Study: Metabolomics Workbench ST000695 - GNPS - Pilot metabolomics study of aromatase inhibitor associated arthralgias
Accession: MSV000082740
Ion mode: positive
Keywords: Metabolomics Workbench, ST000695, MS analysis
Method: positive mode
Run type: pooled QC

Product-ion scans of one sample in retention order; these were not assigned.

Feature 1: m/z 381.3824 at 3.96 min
59.061:30.2|67.057:32.2|195.038:91.5|364.317:100.0

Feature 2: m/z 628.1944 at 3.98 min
223.064:25.0|266.999:14.4|281.051:16.9|285.009:4.1|297.083:8.3
341.018:16.5|355.070:97.3|371.101:100.0|429.088:16.6|445.120:30.2
593.155:7.8|611.168:4.9|628.194:48.3

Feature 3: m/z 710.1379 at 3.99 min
100.114:24.1|135.063:28.3|197.074:15.3|462.991:6.8|463.008:5.1
525.019:14.4|537.022:100.0|599.032:49.1|615.054:18.9|615.081:20.5
675.096:35.1|675.117:6.8|710.143:40.6

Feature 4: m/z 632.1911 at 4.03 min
223.062:13.2|225.062:16.9|355.077:12.1|356.067:13.0|357.071:49.8
359.068:30.3|371.101:16.8|372.104:18.9|373.098:55.1|374.102:34.7
375.097:46.0|447.119:12.6|449.115:28.9|632.186:100.0

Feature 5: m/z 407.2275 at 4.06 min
71.087:11.9|108.975:9.2|136.972:85.5|149.045:9.7|164.967:80.3
182.977:100.0|195.034:19.7|224.063:9.7|282.049:8.9|286.971:9.9
295.102:38.3|298.084:10.1|354.255:17.7|407.227:41.4

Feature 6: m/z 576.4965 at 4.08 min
279.232:64.7|447.344:6.0|541.458:14.0|559.471:100.0|576.491:82.8

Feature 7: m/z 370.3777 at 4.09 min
59.063:100.0|85.065:8.1|113.061:5.6|165.159:6.8|227.139:8.0
284.099:8.9|325.331:37.4|353.187:5.0|353.249:9.9|353.335:35.6

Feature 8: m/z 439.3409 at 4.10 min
151.030:14.6|195.032:17.6|214.949:7.3|239.150:9.9|240.149:19.5
281.246:17.8|315.306:8.8|333.321:15.3|353.252:40.4|394.297:15.2
398.298:11.8|422.330:16.3|422.358:12.2|439.335:100.0

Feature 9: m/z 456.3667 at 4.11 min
279.234:15.6|281.246:7.8|315.299:13.3|333.317:26.4|351.325:33.3
361.310:12.8|379.327:9.9|395.345:7.4|414.277:7.2|415.276:50.0
421.335:9.7|421.369:14.4|439.341:100.0|456.364:65.8

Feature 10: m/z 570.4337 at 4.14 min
133.066:4.7|177.091:56.3|255.230:2.3|371.208:11.3|489.471:5.1
517.460:3.4|535.471:4.5|553.481:4.4|570.436:100.0

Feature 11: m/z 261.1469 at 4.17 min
56.970:7.6|98.976:100.0|99.981:20.2|116.998:14.5|140.003:11.9
141.043:12.0|158.995:31.8|159.032:31.8|160.002:46.7|261.143:5.4

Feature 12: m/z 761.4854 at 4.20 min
179.107:4.1|184.071:4.1|219.174:82.3|436.335:3.8|688.397:6.0
743.550:3.4|744.461:22.9|761.484:100.0

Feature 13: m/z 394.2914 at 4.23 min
59.063:45.5|89.062:25.4|149.024:65.3|150.026:94.7|151.028:100.0
152.032:33.6|169.045:17.3|170.043:17.8|195.124:46.1|281.171:14.3
293.001:46.0|311.008:31.8|341.217:17.6|377.327:58.2

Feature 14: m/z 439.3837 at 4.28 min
59.064:10.7|69.042:5.8|149.026:35.5|195.034:14.6|239.147:55.8
240.151:43.3|256.964:28.0|353.244:19.7|353.260:10.9|421.327:28.7
422.332:28.7|439.390:100.0

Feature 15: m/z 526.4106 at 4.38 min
133.065:5.3|133.085:4.6|177.091:43.8|239.145:1.8|283.060:4.8
327.194:21.4|401.982:2.3|402.987:4.1|473.437:2.2|491.447:4.6
509.397:4.3|509.439:2.1|526.416:100.0

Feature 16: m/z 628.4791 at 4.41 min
177.090:25.9|223.061:5.9|266.993:3.0|281.049:6.3|341.019:5.2
355.067:22.2|371.099:21.0|415.227:2.9|429.095:3.7|445.123:8.6
569.351:3.7|593.142:2.6|611.430:12.1|628.478:100.0

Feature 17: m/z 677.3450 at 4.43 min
59.063:9.9|616.168:2.4|617.140:4.8|617.175:30.3|617.192:11.2
617.203:4.8|617.456:21.6|677.346:100.0

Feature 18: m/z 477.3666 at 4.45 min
59.063:40.4|195.037:18.1|196.043:3.5|227.939:3.7|272.901:2.0
363.312:2.4|379.117:2.4|417.160:7.6|435.177:10.3|442.319:5.2
460.329:13.3|477.366:100.0

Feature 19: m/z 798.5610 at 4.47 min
184.073:20.8|780.548:100.0|798.559:59.2

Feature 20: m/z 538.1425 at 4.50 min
207.032:33.6|209.014:4.1|223.064:100.0|225.044:14.7|281.051:87.8
297.082:13.5|299.062:33.3|503.107:15.7|521.114:38.8|538.144:38.6

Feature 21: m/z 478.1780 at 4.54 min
73.049:7.4|209.008:6.3|221.085:20.4|223.064:19.7|225.039:10.7
239.097:8.1|265.016:7.7|266.997:24.4|281.049:87.7|297.078:22.1
299.068:6.5|355.069:70.5|371.102:100.0|478.174:28.4

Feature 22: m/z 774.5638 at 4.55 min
184.073:22.8|756.549:100.0|774.558:64.2

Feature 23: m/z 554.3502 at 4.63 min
217.017:100.0|355.064:24.1|360.317:8.1|371.089:6.1|371.106:12.3
554.347:30.1

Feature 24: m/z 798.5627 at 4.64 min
184.073:18.8|780.548:100.0|798.558:52.7

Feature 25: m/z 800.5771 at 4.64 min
184.072:19.0|782.563:100.0|800.573:47.2

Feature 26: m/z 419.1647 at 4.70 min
57.072:3.2|71.086:3.3|127.151:3.1|147.119:5.3|149.024:16.0
231.006:4.3|275.161:2.8|280.119:2.6|281.124:4.0|293.173:4.1
337.183:12.6|362.094:4.0|363.101:7.5|419.165:100.0

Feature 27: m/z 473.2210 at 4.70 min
147.021:11.1|229.002:4.3|305.034:5.4|361.097:12.1|417.158:100.0
473.220:32.9

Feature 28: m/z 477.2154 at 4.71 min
215.143:8.4|223.053:12.8|243.174:4.3|271.206:14.5|279.115:24.0
305.035:11.7|335.176:47.8|361.096:33.9|417.158:100.0

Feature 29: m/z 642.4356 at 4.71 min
119.086:22.8|239.235:5.7|385.292:18.2|487.336:5.4|487.361:4.1
505.354:33.7|621.298:7.2|625.309:9.6|625.406:100.0|642.434:63.2

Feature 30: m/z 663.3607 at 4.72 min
59.061:2.6|59.064:3.5|326.341:3.1|401.983:2.3|478.037:10.1
540.071:2.7|605.313:17.0|663.359:100.0

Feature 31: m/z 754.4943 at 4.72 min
338.337:18.0|417.157:100.0|698.178:32.8|737.211:5.3|737.236:5.3
754.504:43.1

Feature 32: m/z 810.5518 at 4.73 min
184.074:16.8|338.341:100.0|417.159:18.2|417.255:7.6|473.316:27.3
616.168:33.5|792.554:9.6

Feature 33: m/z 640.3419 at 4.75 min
455.128:4.3|510.188:12.2|511.191:21.6|566.249:6.0|567.254:20.2
622.312:6.7|623.315:100.0|640.342:15.7

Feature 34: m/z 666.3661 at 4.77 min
509.183:11.6|565.246:8.4|621.309:100.0|666.366:99.0

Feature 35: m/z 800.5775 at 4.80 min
184.073:22.1|782.565:100.0|800.574:64.1

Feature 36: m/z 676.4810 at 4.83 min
184.073:25.0|185.079:1.4|186.085:1.6|557.152:1.4|616.176:28.7
676.487:100.0

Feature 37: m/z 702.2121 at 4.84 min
223.063:16.3|266.999:9.9|281.051:19.6|297.082:11.7|315.092:3.5
341.018:28.6|355.070:75.5|359.029:5.0|371.101:75.4|429.088:51.8
445.120:53.5|519.139:4.0|667.174:15.1|702.212:100.0

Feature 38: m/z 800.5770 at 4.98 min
184.073:22.3|782.563:100.0|800.573:85.1

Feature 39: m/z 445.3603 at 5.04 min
59.064:20.9|137.056:15.9|151.075:22.3|195.038:25.3|205.127:19.5
277.218:22.6|403.356:100.0|417.376:46.3|427.350:37.4|428.383:37.5

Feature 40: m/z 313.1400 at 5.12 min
59.062:6.2|65.041:7.1|91.056:100.0|118.089:9.7|119.094:5.9
133.111:6.6|149.023:90.2|205.088:24.9|239.072:13.3|313.142:36.2

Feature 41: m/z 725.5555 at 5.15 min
184.073:27.2|197.077:1.6|400.986:1.1|463.010:1.2|540.078:3.0
542.477:2.2|552.066:1.9|666.427:1.1|684.231:11.3|725.554:100.0

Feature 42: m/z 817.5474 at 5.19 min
163.111:5.8|179.107:2.5|219.175:16.0|470.231:4.8|526.289:4.4
576.271:14.2|632.332:25.9|688.396:56.3|744.461:18.6|800.518:8.6
817.545:100.0

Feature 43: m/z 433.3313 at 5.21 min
57.088:3.1|71.086:12.6|85.103:24.9|119.081:4.4|127.150:10.9
133.085:7.0|141.161:8.4|149.023:56.7|195.035:11.3|275.167:35.2
275.174:6.7|289.178:10.3|319.289:10.8|433.328:100.0

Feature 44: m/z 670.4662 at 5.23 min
119.084:23.6|239.238:10.0|367.288:10.9|385.293:41.7|501.358:30.2
519.366:75.8|653.369:4.4|653.437:100.0|653.471:8.8|653.480:17.5
670.459:58.8

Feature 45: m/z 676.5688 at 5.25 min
184.073:100.0|185.076:18.9

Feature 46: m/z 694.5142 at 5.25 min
86.099:1.6|253.259:1.4|448.782:2.0|458.402:1.4|458.423:1.4
474.461:6.0|474.478:1.4|492.477:7.9|579.537:32.4|599.049:1.6
654.411:1.7|654.446:2.5|664.986:10.2|694.518:100.0

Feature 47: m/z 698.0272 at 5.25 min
474.466:5.9|514.457:78.1|515.466:7.4|638.453:100.0|639.457:11.0
698.029:6.0

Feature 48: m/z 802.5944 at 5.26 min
184.073:17.8|784.584:100.0|802.596:65.6

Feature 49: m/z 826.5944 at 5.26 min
184.074:20.2|808.585:91.9|826.590:100.0

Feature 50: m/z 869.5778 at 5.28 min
184.073:19.5|675.544:100.0|869.570:22.6

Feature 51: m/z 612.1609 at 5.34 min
207.033:8.7|223.064:32.0|225.040:4.0|267.001:5.2|281.052:100.0
297.083:75.6|299.063:29.2|355.071:94.2|371.102:6.3|373.083:12.8
595.136:26.9|612.164:65.1

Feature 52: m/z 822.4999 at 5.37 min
184.072:4.3|368.172:0.7|496.337:0.9|586.308:1.1|586.329:0.6
665.476:1.6|723.544:0.8|724.553:4.4|740.519:1.0|763.463:0.7
766.429:0.7|787.517:0.8|804.558:10.7|822.502:100.0

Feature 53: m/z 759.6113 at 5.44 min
184.073:31.2|701.560:100.0

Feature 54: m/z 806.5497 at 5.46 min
184.073:14.9|222.090:1.1|550.352:1.7|606.414:1.6|621.434:2.5
650.435:2.8|660.455:1.5|661.464:19.1|662.475:1.1|693.460:1.1
706.471:1.3|747.491:1.7|760.547:2.0|806.554:100.0

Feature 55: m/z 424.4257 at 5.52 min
59.063:100.0|89.060:4.9|149.023:11.5|239.149:10.2|364.260:6.6
407.346:10.5|424.425:71.9

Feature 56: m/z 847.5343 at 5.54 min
184.072:12.5|195.036:84.6|219.177:43.4|401.196:79.4|429.374:16.0
523.971:16.6|552.346:79.5|574.256:19.3|606.281:17.1|770.506:91.7
774.467:16.8|787.533:37.4|788.512:15.4|830.527:100.0

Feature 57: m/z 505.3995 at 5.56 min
59.063:43.3|445.358:11.9|470.379:7.5|505.406:100.0

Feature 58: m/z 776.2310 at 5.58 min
223.063:12.4|266.999:9.0|281.051:29.1|297.082:12.6|299.062:6.2
341.018:26.2|355.070:76.3|371.101:85.9|429.088:43.4|445.120:45.5
503.106:29.4|519.138:10.7|741.195:30.5|776.230:100.0

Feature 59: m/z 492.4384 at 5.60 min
149.026:7.0|165.089:11.0|251.047:18.8|307.113:16.3|363.174:65.2
419.229:27.7|429.374:100.0|447.341:21.5|475.297:81.4|492.432:74.7

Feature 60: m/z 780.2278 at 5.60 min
184.073:35.1|343.016:6.0|356.071:6.3|357.067:13.3|358.069:6.4
359.067:6.1|371.106:6.7|372.102:7.7|373.098:15.3|374.101:6.6
375.099:5.7|431.087:8.0|745.197:14.8|780.229:100.0
